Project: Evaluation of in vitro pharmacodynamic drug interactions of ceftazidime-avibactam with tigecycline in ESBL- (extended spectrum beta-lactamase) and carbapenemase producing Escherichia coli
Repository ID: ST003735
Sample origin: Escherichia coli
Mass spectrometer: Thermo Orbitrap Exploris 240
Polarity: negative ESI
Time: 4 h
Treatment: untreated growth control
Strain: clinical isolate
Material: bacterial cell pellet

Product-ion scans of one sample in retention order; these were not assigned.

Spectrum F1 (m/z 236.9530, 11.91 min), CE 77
picco 59.014: 105, picco 61.950: 57, picco 73.955: 54, picco 99.926: 333, picco 116.929: 999, picco 139.001: 204, picco 139.179: 55

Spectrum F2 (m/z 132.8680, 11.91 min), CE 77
picco 46.011: 67, picco 115.004: 152, picco 132.868: 999

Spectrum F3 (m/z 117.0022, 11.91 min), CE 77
picco 73.030: 999, picco 99.009: 94

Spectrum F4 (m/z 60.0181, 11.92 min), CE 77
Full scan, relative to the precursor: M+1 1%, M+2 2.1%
picco 60.017: 999

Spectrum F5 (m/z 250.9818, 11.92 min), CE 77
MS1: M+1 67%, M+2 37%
picco 55.890: 756, picco 86.717: 617, picco 88.610: 683, picco 113.041: 727, picco 116.366: 999, picco 240.444: 595

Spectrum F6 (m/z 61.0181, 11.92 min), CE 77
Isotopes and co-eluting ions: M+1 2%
picco 61.018: 999

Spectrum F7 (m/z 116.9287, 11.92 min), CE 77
picco 73.030: 999, picco 99.009: 99

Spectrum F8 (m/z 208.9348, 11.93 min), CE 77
picco 54.887: 734, picco 73.190: 999, picco 78.133: 820, picco 90.564: 763, picco 155.727: 906, picco 200.311: 870

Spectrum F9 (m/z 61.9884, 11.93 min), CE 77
picco 45.994: 86, picco 61.988: 999

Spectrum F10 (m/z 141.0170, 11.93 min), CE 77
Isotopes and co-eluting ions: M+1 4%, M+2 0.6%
picco 59.014: 999

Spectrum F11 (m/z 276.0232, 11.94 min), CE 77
picco 66.962: 475, picco 136.044: 847, picco 168.993: 999, picco 171.008: 582, picco 196.998: 593, picco 224.886: 507

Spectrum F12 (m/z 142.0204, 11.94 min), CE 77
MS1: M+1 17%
picco 59.014: 930, picco 60.017: 999, picco 61.878: 187, picco 80.088: 220

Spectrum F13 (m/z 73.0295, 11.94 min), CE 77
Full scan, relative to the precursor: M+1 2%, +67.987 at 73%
picco 73.030: 999

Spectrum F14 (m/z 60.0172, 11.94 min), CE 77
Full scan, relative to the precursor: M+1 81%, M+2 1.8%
picco 60.017: 999

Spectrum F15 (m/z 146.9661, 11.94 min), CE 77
picco 45.994: 42, picco 61.988: 999

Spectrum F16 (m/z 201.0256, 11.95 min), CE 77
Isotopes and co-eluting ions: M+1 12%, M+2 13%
picco 47.154: 41, picco 59.014: 999, picco 157.034: 58, picco 201.024: 53

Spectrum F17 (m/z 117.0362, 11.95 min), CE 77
picco 73.030: 999, picco 99.009: 100

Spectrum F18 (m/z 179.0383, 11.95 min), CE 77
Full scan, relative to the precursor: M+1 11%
picco 67.080: 958, picco 114.968: 951, picco 141.025: 999, picco 168.869: 829

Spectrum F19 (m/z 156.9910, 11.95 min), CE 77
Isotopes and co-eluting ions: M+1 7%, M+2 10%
picco 51.319: 69, picco 56.620: 78, picco 59.014: 999, picco 66.534: 76, picco 114.220: 76

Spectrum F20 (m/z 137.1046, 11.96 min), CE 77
picco 99.926: 317, picco 125.902: 108, picco 137.105: 999

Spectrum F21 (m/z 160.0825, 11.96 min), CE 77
picco 77.895: 477, picco 77.929: 506, picco 115.089: 528, picco 143.973: 528, picco 160.083: 999

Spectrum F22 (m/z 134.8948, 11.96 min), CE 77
picco 89.044: 11, picco 99.926: 116, picco 134.895: 999

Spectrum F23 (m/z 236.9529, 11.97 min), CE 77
picco 59.014: 124, picco 99.926: 359, picco 116.929: 999, picco 136.844: 67, picco 139.002: 162, picco 215.206: 73

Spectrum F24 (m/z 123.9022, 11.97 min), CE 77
picco 62.465: 72, picco 74.160: 65, picco 85.130: 67, picco 85.761: 70, picco 123.902: 999

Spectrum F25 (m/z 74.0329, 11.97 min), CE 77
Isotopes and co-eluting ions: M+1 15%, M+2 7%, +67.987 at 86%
picco 42.507: 136, picco 74.033: 999

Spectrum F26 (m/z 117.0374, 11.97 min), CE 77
picco 73.030: 999, picco 99.009: 96

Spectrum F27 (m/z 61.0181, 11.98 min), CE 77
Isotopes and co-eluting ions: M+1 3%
picco 61.018: 999

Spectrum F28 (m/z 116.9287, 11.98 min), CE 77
picco 73.030: 999, picco 99.009: 91

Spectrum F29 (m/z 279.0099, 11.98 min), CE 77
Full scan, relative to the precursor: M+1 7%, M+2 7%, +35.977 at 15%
picco 63.455: 106, picco 70.919: 114, picco 73.030: 441, picco 117.020: 999, picco 117.217: 123, picco 174.398: 116, picco 203.715: 110

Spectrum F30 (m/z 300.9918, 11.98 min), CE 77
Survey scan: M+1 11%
picco 65.048: 139, picco 72.895: 142, picco 73.030: 127, picco 139.002: 999, picco 233.004: 246, picco 290.689: 135, picco 300.991: 732
